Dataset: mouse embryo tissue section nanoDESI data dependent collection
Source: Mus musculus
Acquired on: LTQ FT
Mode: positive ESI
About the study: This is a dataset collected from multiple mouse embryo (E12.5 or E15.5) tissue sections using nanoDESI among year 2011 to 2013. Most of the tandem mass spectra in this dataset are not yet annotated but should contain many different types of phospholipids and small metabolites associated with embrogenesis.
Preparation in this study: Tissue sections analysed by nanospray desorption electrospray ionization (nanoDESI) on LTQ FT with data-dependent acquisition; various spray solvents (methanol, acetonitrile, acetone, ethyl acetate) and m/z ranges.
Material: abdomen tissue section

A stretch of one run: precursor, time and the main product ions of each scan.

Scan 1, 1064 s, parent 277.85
mzs = [275.293,207.134,249.280,209.218,221.244,179.024,259.214,165.100,205.180,137.012,151.111,261.262,223.200,231.132,245.119,195.127,181.177,193.224]
intensities = [100,88,87,80,64,55,54,52,50,50,50,47,44,43,43,40,40,36]

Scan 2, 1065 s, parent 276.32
mzs = [231.186,247.166,249.212,217.106,232.043,261.325,203.089,258.105,235.253,245.092,221.217,206.764,259.137,185.237,191.019,248.081,204.121,158.979]
intensities = [100,78,67,47,42,34,34,32,32,29,29,28,26,23,23,22,16,16]

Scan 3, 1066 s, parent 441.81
mzs = [315.166,381.435,353.292,423.432,135.014,408.371,424.278,409.224,399.260,329.122,380.329,382.439,405.487,316.222,383.198,397.301,395.307,367.183]
intensities = [100,58,46,46,31,27,24,20,19,19,17,16,16,15,14,13,13,11]

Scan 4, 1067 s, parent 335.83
mzs = [277.137,317.166,304.988,303.160,247.251,307.127,318.228,291.253,275.240,289.138,293.209,237.232,273.813,273.084,180.024,263.134,259.131,235.140]
intensities = [100,72,38,26,24,21,19,16,15,12,12,11,11,11,10,9,8,8]

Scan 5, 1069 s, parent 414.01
mzs = [301.141,302.195,395.158,189.066,397.147,323.219,396.195,381.196,171.063,367.293,325.197,353.172,368.197,303.125,369.272,341.115,385.164,355.239]
intensities = [100,21,13,10,10,9,8,8,8,8,7,6,5,5,5,5,4,4]

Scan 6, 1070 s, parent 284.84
mzs = [238.018,256.183,267.179,249.154,158.084,266.104,159.144,239.163,240.058,253.274,252.210,197.234,241.151,206.807,225.221,232.162,186.891,236.805]
intensities = [100,70,64,62,48,47,43,43,41,36,27,25,20,18,17,17,15,15]

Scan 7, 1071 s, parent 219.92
mzs = [140.979,159.139,77.009,201.135,203.247,173.187,188.927,160.137,175.160,191.065,167.111,192.174,156.140,150.994,197.228,184.176,210.216,141.997]
intensities = [100,87,33,24,18,14,11,10,9,9,8,7,7,7,6,6,5,5]

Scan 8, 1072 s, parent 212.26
mzs = [195.239,194.107,193.103,183.166,168.057,168.974,181.160,196.078,165.127,197.062,171.126,159.196,179.169,175.012,184.063,138.045,177.127,165.975]
intensities = [100,77,76,69,55,49,43,43,40,38,35,34,33,33,27,27,25,22]

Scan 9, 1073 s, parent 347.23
mzs = [163.871,329.188,289.185,328.247,303.302,219.227,315.296,330.293,314.194,259.246,301.254,311.118,107.887,191.153,319.189,214.108,302.247,287.134]
intensities = [100,65,37,28,21,20,19,19,18,16,16,14,14,14,14,13,12,12]

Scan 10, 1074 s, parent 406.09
mzs = [347.262,387.329,388.340,365.236,293.260,345.260,316.163,375.452,389.306,362.234,294.250,385.157,321.110,373.314,349.333,348.277,333.221,280.254]
intensities = [100,94,80,75,68,52,49,46,46,46,44,42,42,40,38,37,37,36]

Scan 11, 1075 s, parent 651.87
mzs = [563.431,632.722,633.530,619.454,591.369,395.435,367.325,618.347,620.446,539.298,592.423,634.600,615.394,594.329,369.258,590.437,593.329,581.411]
intensities = [100,94,92,88,69,66,65,53,43,42,42,42,40,38,35,35,35,35]

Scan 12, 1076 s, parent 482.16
mzs = [463.429,464.401,449.395,465.371,423.360,421.336,437.290,450.375,393.327,340.333,436.146,413.085,365.242,435.302,451.446,391.194,446.260,422.284]
intensities = [100,55,52,48,37,37,28,25,24,23,21,21,20,19,19,17,16,16]

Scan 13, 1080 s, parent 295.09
mzs = [220.103,280.296,277.175,263.211,242.179,237.144,251.177,235.140,207.104,266.022,249.215,278.164,243.137,262.134,226.984,281.070,254.034,210.202]
intensities = [100,77,75,61,60,59,42,34,28,27,25,22,22,21,17,16,16,15]

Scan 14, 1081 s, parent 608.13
mzs = [590.552,551.230,495.089,591.457,589.266,326.260,496.073,538.859,575.437,561.455,599.674,577.498,232.210,546.743,547.477,540.051,576.548,548.768]
intensities = [100,95,92,89,88,84,59,57,46,46,46,44,43,42,39,38,37,37]

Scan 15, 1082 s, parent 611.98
mzs = [355.259,356.124,579.438,357.160,593.399,330.286,567.149,499.303,595.410,594.332,500.269,553.388,580.467,305.237,551.365,520.923,421.887,507.440]
intensities = [100,94,86,73,64,52,50,47,43,41,38,38,36,35,34,32,29,27]

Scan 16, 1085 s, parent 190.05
mzs = [173.058,144.145,172.029,145.049,171.052,130.049,168.986,161.123,154.958,146.089,178.163,153.968,142.901,126.035,127.078,174.052,169.811,149.115]
intensities = [100,80,60,41,24,22,20,16,13,12,11,10,10,9,9,9,9,8]

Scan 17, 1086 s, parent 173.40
mzs = [155.123,156.044,145.004,113.011,141.093,137.975,95.013,131.063,127.145,99.034,137.090,157.107,70.944,96.905,82.898,89.059,105.128,109.076]
intensities = [100,28,23,20,17,16,12,9,9,7,6,6,6,6,5,4,4,3]

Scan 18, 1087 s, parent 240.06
mzs = [163.016,221.219,223.188,164.077,187.163,203.174,211.128,194.196,205.176,158.168,222.186,195.088,177.110,115.112,160.816,120.976,172.944,193.192]
intensities = [100,48,46,46,32,28,27,21,21,11,10,10,10,9,8,8,8,6]

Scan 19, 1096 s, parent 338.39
mzs = [319.278,279.224,305.257,321.256,320.280,307.224,247.107,293.206,277.222,291.260,280.237,294.260,306.269,249.205,251.201,281.272,309.231,275.178]
intensities = [100,67,53,47,46,43,38,26,25,21,20,20,19,16,15,15,13,13]

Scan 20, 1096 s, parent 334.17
mzs = [287.190,261.065,305.200,315.184,317.346,275.342,277.279,243.128,301.234,245.120,289.223,273.233,303.192,199.090,201.156,316.195,208.122,288.267]
intensities = [100,95,86,75,40,36,29,29,27,25,25,25,20,18,17,17,17,15]

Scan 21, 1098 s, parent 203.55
mzs = [182.189,190.913,135.033,185.080,171.035,159.015,130.103,175.078,158.121,145.104,183.217,157.068,116.060,84.924,186.023,173.196,150.953,172.199]
intensities = [100,50,33,18,13,13,11,11,10,8,8,8,7,7,6,5,4,4]

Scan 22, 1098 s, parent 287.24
mzs = [269.174,241.121,268.313,240.103,243.283,227.160,242.227,271.339,254.078,260.231,270.181,249.199,258.180,273.944,169.953,200.027,255.321,244.291]
intensities = [100,88,71,65,61,53,51,48,48,43,43,42,40,33,32,31,31,30]

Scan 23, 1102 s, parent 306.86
mzs = [278.144,277.109,249.163,191.131,247.151,262.896,288.036,261.052,260.151,289.039,279.175,134.907,235.053,202.224,302.211,262.288,219.060,183.112]
intensities = [100,29,20,18,16,15,15,15,14,14,14,13,11,11,9,7,6,6]

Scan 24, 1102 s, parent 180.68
mzs = [163.106,123.042,152.090,135.951,144.964,147.987,160.100,149.030,136.904,101.871,101.048,138.827,166.108,135.125,167.996,165.174,169.084,162.022]
intensities = [100,67,47,47,38,35,33,32,24,20,20,19,17,17,14,14,14,14]

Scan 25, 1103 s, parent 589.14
mzs = [305.224,306.225,571.505,570.567,529.595,557.487,485.544,307.222,531.374,556.484,543.355,498.279,542.286,445.791,530.525,432.067,499.172,569.644]
intensities = [100,76,17,9,8,7,6,5,5,5,4,4,4,4,4,3,3,3]

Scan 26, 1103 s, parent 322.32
mzs = [303.313,305.251,312.887,263.268,275.117,287.186,265.219,233.168,277.265,232.107,292.134,304.023,165.175,291.192,273.341,219.192,208.040,289.278]
intensities = [100,74,69,69,69,58,55,45,42,42,40,38,36,35,34,32,27,27]

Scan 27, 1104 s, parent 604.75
mzs = [585.427,575.413,529.252,587.493,573.439,559.336,545.404,558.316,586.394,483.322,477.218,499.425,571.365,546.295,561.445,572.294,321.377,428.088]
intensities = [100,70,62,62,47,41,38,37,37,33,31,29,27,26,25,25,24,22]

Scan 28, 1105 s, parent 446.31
mzs = [397.127,411.192,414.305,419.241,365.243,417.990,323.146,295.049,429.269,428.434,412.109,413.400,427.417,387.077,357.319,370.197,415.231,374.250]
intensities = [100,79,31,7,6,6,6,5,4,4,4,3,3,2,2,2,2,2]

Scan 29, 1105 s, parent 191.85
mzs = [172.981,173.941,130.064,175.020,147.141,161.051,149.064,132.113,72.058,146.065,132.885,145.143,178.189,84.007,62.886,183.118,131.152,118.996]
intensities = [100,85,47,38,12,11,10,10,9,9,9,7,7,6,6,6,5,5]

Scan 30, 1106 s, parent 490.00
mzs = [471.326,461.191,431.396,429.303,444.159,457.449,462.353,445.523,443.290,472.357,446.260,389.200,398.993,439.696,418.424,371.396,301.104,403.869]
intensities = [100,38,33,29,24,22,20,18,17,15,10,10,10,9,8,8,8,7]

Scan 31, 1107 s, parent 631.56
mzs = [571.335,602.244,556.272,613.434,572.439,612.485,603.372,570.495,558.349,573.477,598.245,489.684,545.270,586.255,588.515,600.549,599.402,574.379]
intensities = [100,67,45,43,40,38,35,29,28,28,25,25,23,22,15,15,15,15]

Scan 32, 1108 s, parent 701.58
mzs = [419.218,669.303,627.282,641.426,670.383,643.363,655.263,628.288,642.414,430.279,656.333,519.499,517.447,451.321,683.691,673.145,629.379,518.505]
intensities = [100,73,27,25,21,20,9,9,9,4,4,3,3,2,1,1,1,1]

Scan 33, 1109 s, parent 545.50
mzs = [516.259,517.240,470.221,440.188,472.289,471.245,518.258,305.145,419.226,441.250,426.287,442.277,488.213,473.307,294.271,245.130,454.262,443.223]
intensities = [100,41,37,14,12,10,8,4,4,3,3,3,2,2,2,2,2,2]

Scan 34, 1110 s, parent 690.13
mzs = [629.385,631.418,630.396,671.530,505.343,507.475,658.456,656.436,672.523,670.474,613.337,571.656,599.456,645.354,644.094,574.130,657.447,673.679]
intensities = [100,46,38,11,10,9,9,8,8,7,6,5,5,4,4,4,4,4]

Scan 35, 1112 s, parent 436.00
mzs = [419.172,294.269,347.226,363.166,409.235,405.285,302.689,391.261,333.093,377.286,420.282,403.311,317.155,295.258,375.371,357.013,373.444,390.403]
intensities = [100,61,31,17,11,11,10,10,10,9,8,7,5,5,5,4,3,3]

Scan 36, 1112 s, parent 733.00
mzs = [673.369,672.355,674.412,713.648,701.476,700.422,549.615,715.849,616.120,675.473,655.644,585.314,714.591,548.740,687.456,475.387,613.736,654.863]
intensities = [100,71,53,19,19,18,15,13,12,11,9,9,8,8,8,8,8,7]

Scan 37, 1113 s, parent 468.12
mzs = [435.152,393.102,436.140,394.167,437.171,450.338,421.125,261.162,407.308,451.477,186.026,422.241,449.487,352.099,330.792,395.191,349.072,309.083]
intensities = [100,54,15,10,6,5,5,4,4,3,3,2,2,2,2,2,2,2]

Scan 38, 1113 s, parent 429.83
mzs = [402.157,397.194,326.128,305.205,403.224,398.083,365.173,340.160,358.330,180.187,374.174,414.186]
intensities = [100,17,12,10,8,4,4,4,3,2,1,1]

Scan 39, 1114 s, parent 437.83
mzs = [419.197,420.155,405.227,363.195,347.219,391.112,295.356,333.148,406.236,377.274,409.240,348.199,364.200,379.353,392.302,421.330,315.038,375.348]
intensities = [100,30,13,12,11,5,4,3,3,3,3,3,2,2,2,1,1,1]

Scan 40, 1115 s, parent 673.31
mzs = [613.359,614.399,390.188,389.226,489.452,615.411,490.442,305.138,391.312,654.604,629.339,306.219]
intensities = [100,33,23,18,11,4,4,3,3,2,2,1]

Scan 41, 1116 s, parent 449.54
mzs = [391.460,337.205,346.397,390.378,431.292,417.429,389.284,331.333,421.111,416.510,307.263,338.235,305.132,405.220,418.266,413.074,280.242,375.327]
intensities = [100,88,47,45,33,27,27,27,27,24,24,24,23,23,21,21,20,19]

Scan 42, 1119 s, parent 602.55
mzs = [574.210,528.157,498.283,575.334,529.249,556.364,543.309,477.203,530.253,584.435,430.319,483.460,305.266,482.322,557.325,583.421,559.419,384.242]
intensities = [100,98,54,42,33,31,30,27,26,23,20,17,17,16,15,14,14,14]

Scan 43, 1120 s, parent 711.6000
mzs = [653.411,651.336,652.502,625.307,642.785,678.518,623.476,583.913,664.854,700.211,644.032,693.582,641.773,594.081,679.320,574.038,694.453,675.062]
intensities = [100,70,50,48,40,37,34,31,31,30,30,29,29,29,28,27,24,23]

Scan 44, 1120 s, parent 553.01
mzs = [509.266,510.273,411.299,506.167,463.256,427.141,412.263,163.933,507.221,495.301,521.490,534.386,483.879,484.853,535.404,494.152,465.355,441.143]
intensities = [100,24,11,11,8,6,5,5,4,4,4,4,4,4,3,3,3,3]

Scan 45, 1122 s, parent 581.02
mzs = [261.116,342.227,534.237,537.327,455.145,330.216,535.419,331.121,262.220,521.133,456.194,217.228,512.681,562.555,343.210,553.346,563.550,538.396]
intensities = [100,46,45,31,23,23,17,17,15,12,12,11,10,10,8,8,8,7]

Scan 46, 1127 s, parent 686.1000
mzs = [627.613,626.012,658.914,671.187,484.189,626.915,556.998,389.303,616.756,431.119,437.418,618.552,407.205,623.873,429.955,617.606,668.682,429.205]
intensities = [100,95,86,85,66,62,60,56,51,50,48,48,47,47,43,43,39,38]

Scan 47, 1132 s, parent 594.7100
mzs = [575.557,561.393,576.549,535.334,547.554,562.507,526.049,549.298,405.255,533.367,482.220,563.459,536.280,481.394,509.661,309.175,551.358,519.693]
intensities = [100,72,49,40,38,32,29,28,25,20,20,19,19,18,17,16,15,15]

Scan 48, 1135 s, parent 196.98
mzs = [152.109,123.072,179.049,180.033,139.012,110.966,178.089,165.079,154.862,138.025,137.048,163.973,136.059,69.048,111.994,169.001,153.117,119.937]
intensities = [100,16,15,8,8,7,4,4,3,2,2,2,2,2,2,1,1,1]

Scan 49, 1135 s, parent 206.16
mzs = [147.016,179.080,188.120,188.990,175.920,162.983,85.983,176.873,172.979,122.859,147.995,150.108,171.170,165.095,136.979,133.100,87.073,178.048]
intensities = [100,24,12,12,7,7,5,5,5,4,3,3,3,2,2,2,2,2]

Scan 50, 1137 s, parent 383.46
mzs = [349.014,321.116,305.207,324.354,367.214,366.324,293.034,365.280,191.133,351.305,364.216,315.165,323.220,325.289,350.145,322.250,338.846,277.957]
intensities = [100,68,21,15,14,14,9,6,6,6,6,5,5,4,4,4,3,2]

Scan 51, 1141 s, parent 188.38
mzs = [124.046,170.095,146.150,142.179,171.074,129.964,84.069,144.036,104.054,155.172,85.083,126.159,112.895,132.088,95.946,120.128,130.996,147.090]
intensities = [100,44,32,25,23,22,15,11,7,6,5,4,4,3,3,3,3,2]

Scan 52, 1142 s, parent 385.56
mzs = [349.012,321.001,367.079,350.088,322.109,368.163,324.368,287.248,293.007,288.291,273.156,339.238,358.180,351.183,353.307,323.087,171.078,311.160]
intensities = [100,59,36,19,9,8,8,6,5,3,3,2,2,2,2,1,1,1]

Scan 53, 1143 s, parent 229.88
mzs = [151.039,211.150,197.197,183.184,104.929,155.132,124.993,108.085,147.847,198.077,185.077,157.043,169.039,102.970,144.838,89.035,116.115,199.196]
intensities = [100,93,87,52,45,41,35,33,28,26,24,24,23,21,21,19,17,16]

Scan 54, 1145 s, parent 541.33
mzs = [522.436,523.380,512.449,508.347,494.458,428.212,513.359,479.504,481.443,495.559,497.556,471.981,511.477,509.264,453.430,478.519,429.195,414.272]
intensities = [100,98,48,38,38,34,32,31,30,27,25,25,24,23,22,22,22,21]

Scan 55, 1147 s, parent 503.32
mzs = [485.404,486.301,484.398,471.445,443.297,445.351,459.345,457.337,470.451,405.245,458.386,356.158,460.390,444.328,395.255,390.480,473.663,442.439]
intensities = [100,59,45,27,26,26,22,21,18,18,16,12,12,12,11,11,10,10]

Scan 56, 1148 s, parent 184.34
mzs = [155.082,156.023,124.989,137.998,86.090,167.111,166.021,157.125,138.913,127.032,154.188,139.929,59.965,152.131,104.908,127.926,140.952,125.892]
intensities = [100,51,44,44,36,19,17,14,14,13,10,9,9,8,8,5,4,4]

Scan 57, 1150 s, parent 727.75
mzs = [699.259,653.309,623.333,700.250,669.527,709.575,655.405,708.703,654.313,607.177,433.358,373.244,624.393,430.176,609.317,509.120,667.386,641.381]
intensities = [100,47,36,35,24,22,22,17,16,13,13,12,12,11,11,11,11,11]

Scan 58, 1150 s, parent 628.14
mzs = [609.554,595.549,569.457,608.559,610.620,345.258,599.355,583.499,515.149,529.574,594.872,582.437,567.368,581.335,528.476,597.406,568.438,537.305]
intensities = [100,71,43,39,32,29,28,22,20,20,20,16,16,16,16,15,14,14]

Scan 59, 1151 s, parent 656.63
mzs = [639.176,406.062,637.783,624.764,531.447,644.016,570.314,587.703,457.482,535.267,611.578,646.770,623.656,623.052,640.159,536.580,594.114,597.811]
intensities = [100,61,55,46,43,41,38,36,32,31,29,27,26,25,24,24,24,24]

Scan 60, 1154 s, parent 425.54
mzs = [408.206,362.015,409.112,378.174,380.169,376.080,363.043,334.095,379.313,348.138,381.245,332.147,365.311,357.186,364.153,393.318,406.294,377.200]
intensities = [100,29,24,19,15,15,7,6,6,4,4,3,3,3,2,2,2,2]

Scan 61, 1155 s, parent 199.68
mzs = [167.093,181.134,111.082,182.067,168.092,141.026,139.079,156.134,125.024,138.028,165.015,153.064,178.193,129.146,183.082,99.015,115.066,157.900]
intensities = [100,94,35,29,24,23,20,15,14,10,8,8,7,7,6,6,6,6]

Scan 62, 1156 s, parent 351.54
mzs = [319.199,333.268,293.233,332.328,291.284,307.237,290.155,321.292,263.234,214.031,251.139,247.212,306.318,275.048,223.178,277.186,181.019,276.166]
intensities = [100,88,66,26,24,18,16,15,14,14,13,12,12,11,10,9,9,9]

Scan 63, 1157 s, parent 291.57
mzs = [242.186,263.080,274.281,262.024,259.308,202.030,273.198,118.084,189.122,248.315,244.955,233.197,272.298,181.012,250.275,216.985,230.241,247.161]
intensities = [100,63,39,30,29,25,23,21,21,21,19,19,17,14,14,14,14,12]

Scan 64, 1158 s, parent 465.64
mzs = [447.353,397.169,446.378,433.393,407.429,391.275,405.325,419.453,375.220,432.521,448.396,329.403,337.342,420.423,409.354,333.226,365.308,293.327]
intensities = [100,74,48,41,32,28,26,25,24,22,21,21,18,15,13,12,11,10]

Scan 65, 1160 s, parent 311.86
mzs = [142.900,214.092,293.126,253.206,279.155,294.209,268.130,199.971,165.067,251.106,191.147,280.076,265.147,283.247,208.138,275.286,164.134,267.158]
intensities = [100,94,64,55,50,46,44,31,26,22,20,18,16,15,13,12,11,11]

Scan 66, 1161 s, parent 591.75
mzs = [573.517,572.602,574.608,531.415,532.496,545.477,559.597,533.536,558.445,544.563,546.442,543.480,530.603,529.608,547.431,560.484,561.530,519.493]
intensities = [100,95,26,25,24,23,21,20,18,16,12,10,10,10,8,8,7,7]

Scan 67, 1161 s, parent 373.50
mzs = [294.342,355.244,283.320,354.413,261.869,313.270,356.206,341.253,345.170,340.363,305.183,315.296,329.120,205.125,299.280,284.292,135.058,149.877]
intensities = [100,35,35,31,27,23,21,19,16,15,14,13,13,10,10,9,9,8]

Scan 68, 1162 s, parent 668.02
mzs = [385.288,648.692,649.567,635.425,641.326,283.324,607.394,634.464,610.347,650.462,609.294,599.987,555.252,305.338,541.209,556.325,651.375,621.164]
intensities = [100,24,21,19,15,15,14,13,13,11,11,10,9,9,8,7,7,7]

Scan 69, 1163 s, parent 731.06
mzs = [671.404,711.600,702.114,712.530,670.257,673.632,672.322,683.918,713.391,699.556,662.107,672.953,656.422,640.146,663.119,618.990,686.786,700.572]
intensities = [100,52,48,47,45,42,40,39,37,31,30,30,30,28,28,27,25,24]

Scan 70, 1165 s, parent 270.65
mzs = [252.300,253.152,134.913,214.129,225.960,165.003,213.223,211.762,238.300,239.057,229.096,168.913,139.829,224.150,228.249,96.122,132.881,179.125]
intensities = [100,93,72,62,56,45,45,44,30,28,20,16,15,12,12,12,11,10]

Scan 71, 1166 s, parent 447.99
mzs = [389.363,429.332,305.147,431.235,403.299,420.340,337.253,166.096,387.301,419.262,398.113,306.154,391.295,415.288,322.013,412.402,430.389,404.345]
intensities = [100,63,63,62,49,46,39,37,36,35,32,29,27,27,25,25,24,20]

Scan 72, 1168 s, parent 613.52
mzs = [331.279,330.112,305.162,555.328,595.365,594.448,554.659,581.418,206.152,306.098,553.583,430.295,577.474,357.311,368.421,566.691,596.279,523.345]
intensities = [100,48,45,13,8,8,5,5,4,4,4,4,3,3,3,3,3,3]

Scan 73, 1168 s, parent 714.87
mzs = [655.513,431.388,668.663,602.402,657.695,653.616,695.609,697.446,692.427,430.502,696.641,681.551,654.546,669.736,683.547,703.526,283.331,365.376]
intensities = [100,42,42,36,35,33,32,31,31,29,29,28,28,26,25,24,23,21]

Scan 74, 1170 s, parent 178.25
mzs = [160.121,148.986,161.037,121.070,132.986,112.072,107.098,94.992,150.067,134.078,122.036,137.104,109.013,155.964,150.905,104.913,171.869,62.890]
intensities = [100,63,56,54,35,25,22,17,14,13,9,8,6,5,5,5,5,4]
